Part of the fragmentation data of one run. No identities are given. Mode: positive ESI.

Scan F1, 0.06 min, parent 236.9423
```
72.9333  11%
104.9576  29%
118.9212  30%
120.9515  19%
132.9011  100%
133.9103  26%
134.8900  41%
138.9651  11%
149.9063  19%
150.9126  56%
151.9147  18%
152.9024  17%
167.9161  26%
168.9305  19%
```

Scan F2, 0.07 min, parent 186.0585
```
65.0316  5%
66.0405  8%
67.0353  14%
72.9333  11%
77.0352  13%
78.0262  13%
79.0490  8%
92.0480  30%
93.0559  100%
100.9485  8%
106.0632  85%
106.9035  33%
107.0665  8%
132.0157  5%
```

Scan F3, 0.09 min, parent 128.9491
```
55.9284  22%
57.9295  19%
60.9794  18%
70.9426  15%
71.9267  61%
72.9316  100%
74.9357  10%
78.9980  7%
80.9359  7%
81.9331  17%
84.9461  8%
97.9529  11%
98.9600  26%
117.9548  8%
```

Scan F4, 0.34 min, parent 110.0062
```
54.9320  22%
55.9269  30%
57.9295  12%
59.9245  15%
69.9807  11%
71.9389  71%
72.9281  100%
79.9411  11%
80.9359  87%
81.9312  65%
83.9326  24%
92.0480  19%
98.9600  23%
100.9567  16%
```

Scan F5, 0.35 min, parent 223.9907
```
55.9269  21%
80.9635  42%
84.9593  29%
96.9369  35%
98.9600  27%
102.9402  85%
108.9635  33%
111.8943  29%
118.9190  26%
120.9515  88%
122.9490  21%
124.9149  27%
138.9530  100%
173.8917  25%
```

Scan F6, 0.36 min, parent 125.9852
```
55.9315  56%
60.9762  13%
67.9297  10%
68.9777  42%
69.9824  65%
70.0834  58%
70.9374  12%
71.9232  100%
72.9316  26%
77.0352  11%
81.0408  14%
82.0275  16%
84.9593  27%
88.9529  13%
```

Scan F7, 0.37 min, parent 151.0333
```
55.9269  15%
60.9825  4%
65.0365  5%
66.0588  14%
67.0320  6%
68.9760  100%
69.9772  27%
70.9719  25%
71.9493  22%
72.9333  46%
73.9364  11%
77.0316  4%
92.0460  5%
108.9016  18%
```

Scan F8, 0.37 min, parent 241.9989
```
55.9269  51%
82.9773  54%
97.9327  64%
98.9661  86%
102.9381  47%
108.9592  77%
109.8517  47%
112.0740  50%
113.9207  64%
118.9190  82%
126.9724  65%
128.9561  69%
142.9149  51%
145.9222  100%
```

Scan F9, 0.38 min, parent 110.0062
```
55.9223  51%
57.9279  25%
59.9229  47%
71.9354  14%
72.9316  78%
79.0380  9%
80.0455  8%
81.9331  100%
82.9401  7%
83.9326  10%
92.0480  9%
93.0520  14%
98.9559  8%
100.9588  8%
```

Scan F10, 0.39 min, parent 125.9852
```
53.9325  9%
55.9254  57%
59.9197  11%
60.9810  11%
67.9297  7%
68.9301  7%
69.9310  16%
70.9409  6%
71.9232  100%
72.9316  29%
75.0775  13%
84.9555  10%
89.0378  7%
97.0739  12%
```

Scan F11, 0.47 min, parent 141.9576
```
55.9239  4%
56.9369  5%
57.9279  5%
59.9229  22%
60.9794  100%
61.9226  3%
62.9770  42%
69.9293  3%
72.9298  7%
84.9574  5%
90.9148  5%
92.0068  4%
96.0745  9%
140.0624  2%
```

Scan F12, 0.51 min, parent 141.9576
```
54.9275  4%
56.9354  20%
59.9260  29%
60.9810  100%
61.9226  28%
62.9770  70%
68.9369  7%
69.9293  4%
70.9512  4%
72.9368  11%
78.9980  5%
80.0436  4%
84.9555  8%
102.0411  4%
```

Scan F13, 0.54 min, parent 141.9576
```
55.9254  9%
56.9385  17%
57.9248  16%
59.9229  30%
60.9794  100%
62.9754  30%
70.9529  5%
72.9333  16%
84.0770  8%
90.9128  5%
95.0124  5%
100.9547  5%
102.9506  6%
115.0527  9%
```

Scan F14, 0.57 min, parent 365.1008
```
81.0298  31%
98.9743  47%
101.0040  23%
112.9879  30%
113.9426  30%
114.9934  29%
117.1450  23%
124.9835  29%
126.9493  41%
157.0082  51%
161.0645  23%
203.0529  100%
225.0914  29%
276.9859  38%
```

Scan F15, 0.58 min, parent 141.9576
```
55.9284  18%
56.9369  4%
57.9279  15%
59.9229  35%
60.9794  100%
61.9226  4%
62.9770  41%
67.9297  5%
69.9276  11%
71.9267  10%
72.9316  21%
81.0298  4%
84.9574  7%
90.9128  4%
```

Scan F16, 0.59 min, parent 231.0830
```
72.9316  32%
85.0253  43%
90.9948  57%
98.9763  38%
106.9438  47%
110.9655  36%
113.9404  34%
121.0145  40%
131.0746  29%
132.8964  39%
134.8924  66%
144.9672  30%
150.9151  100%
152.9049  36%
```

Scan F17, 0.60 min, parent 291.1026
```
72.9281  27%
84.9555  27%
98.9722  100%
102.9962  26%
110.9720  68%
120.9605  35%
124.9858  65%
126.9470  48%
127.8616  62%
131.0230  50%
134.9946  46%
139.9704  32%
166.9815  28%
171.9517  47%
```

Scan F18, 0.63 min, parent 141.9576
```
55.9269  5%
56.9369  3%
57.9232  14%
59.9276  30%
60.9810  100%
61.9210  9%
62.9770  44%
67.9347  3%
72.9298  7%
77.0369  5%
84.9537  8%
90.9187  3%
98.9641  3%
127.0485  9%
```

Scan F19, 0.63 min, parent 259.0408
```
55.9254  45%
60.9762  34%
65.0332  43%
81.0298  100%
84.9555  37%
93.0263  40%
118.9234  42%
127.0116  56%
130.0668  49%
132.9011  39%
152.0030  40%
155.0122  63%
181.1981  33%
212.9797  44%
```

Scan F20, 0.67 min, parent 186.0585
```
65.0316  7%
66.0405  11%
67.0353  15%
72.9333  9%
77.0334  18%
78.0298  14%
79.0508  8%
84.9555  6%
92.0441  37%
93.0559  100%
94.0574  8%
106.0611  90%
106.9035  24%
107.0686  7%
```

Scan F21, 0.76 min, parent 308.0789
```
83.0445  100%
93.0066  43%
95.0463  33%
98.9722  36%
102.0101  37%
107.0051  32%
111.0431  83%
121.0280  34%
123.0103  64%
124.9881  86%
148.9908  56%
151.0056  45%
152.9884  50%
167.0026  99%
```

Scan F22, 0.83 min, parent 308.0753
```
83.0445  99%
93.0046  49%
95.0463  34%
98.9722  31%
102.0101  37%
107.0051  27%
111.0431  70%
121.0258  35%
123.0103  61%
124.9903  100%
148.9933  39%
151.0056  45%
152.9859  51%
167.0000  84%
```

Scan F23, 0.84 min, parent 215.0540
```
56.9554  20%
65.0283  59%
72.9316  23%
77.0334  100%
78.9762  25%
83.0426  63%
85.0989  82%
94.9885  26%
98.9743  25%
118.9145  27%
122.9581  52%
128.0630  31%
132.9884  24%
176.9813  34%
```

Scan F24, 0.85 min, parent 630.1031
```
153.0517  12%
199.9741  24%
201.9930  29%
211.9805  14%
227.9708  13%
245.9811  21%
253.9909  21%
263.9941  32%
305.9994  54%
318.0013  48%
348.0478  32%
364.0069  100%
365.0109  13%
394.0563  24%
```

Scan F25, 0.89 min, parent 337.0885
```
86.9456  70%
92.0244  47%
98.9722  73%
110.9720  49%
113.9426  66%
120.9132  100%
124.9881  63%
128.9235  65%
142.9638  89%
158.9551  73%
184.8715  52%
209.9062  74%
215.9251  58%
252.8281  51%
```

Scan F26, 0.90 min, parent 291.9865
```
72.9333  41%
77.0352  33%
79.0526  28%
95.0483  26%
110.9526  28%
113.9382  100%
124.9881  33%
125.9737  36%
128.9607  51%
129.9618  32%
131.9522  28%
139.9534  27%
140.9622  36%
283.1115  37%
```

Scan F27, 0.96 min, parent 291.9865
```
55.9300  26%
72.9316  57%
91.0514  27%
110.9526  26%
111.9484  24%
113.9382  100%
115.9521  36%
125.9737  27%
128.9607  52%
131.9522  28%
140.9574  39%
157.9660  24%
158.9705  19%
163.9546  20%
```

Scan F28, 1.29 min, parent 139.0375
```
56.9570  29%
57.9248  54%
59.9229  26%
60.9810  83%
62.9526  31%
65.0332  18%
68.9913  100%
71.0098  10%
80.9690  29%
84.0095  11%
89.0378  28%
98.9844  9%
111.0474  12%
115.0505  12%
```

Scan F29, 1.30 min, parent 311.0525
```
84.9555  71%
91.0514  49%
95.0404  59%
122.0363  54%
137.0565  73%
138.0668  71%
148.9208  60%
149.0832  70%
191.0908  50%
198.9338  51%
209.8706  100%
219.0875  62%
227.8843  84%
254.9636  66%
```

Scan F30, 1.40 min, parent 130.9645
```
55.9269  16%
57.9279  15%
59.9229  18%
60.9810  33%
71.9250  30%
72.9333  100%
74.0103  31%
81.9331  18%
88.9355  17%
98.9621  40%
100.9567  36%
110.0212  25%
126.9424  18%
128.9584  13%
```

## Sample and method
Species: Tasmannia piperita
Acquired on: Xevo G2 XS Tof
Preparation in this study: Plant extract analysed by UPLC-QTOF (Xevo G2 XS) in data-dependent acquisition mode.
Method: collision energy ramp 30-45 V
Material: plant extract
Dataset: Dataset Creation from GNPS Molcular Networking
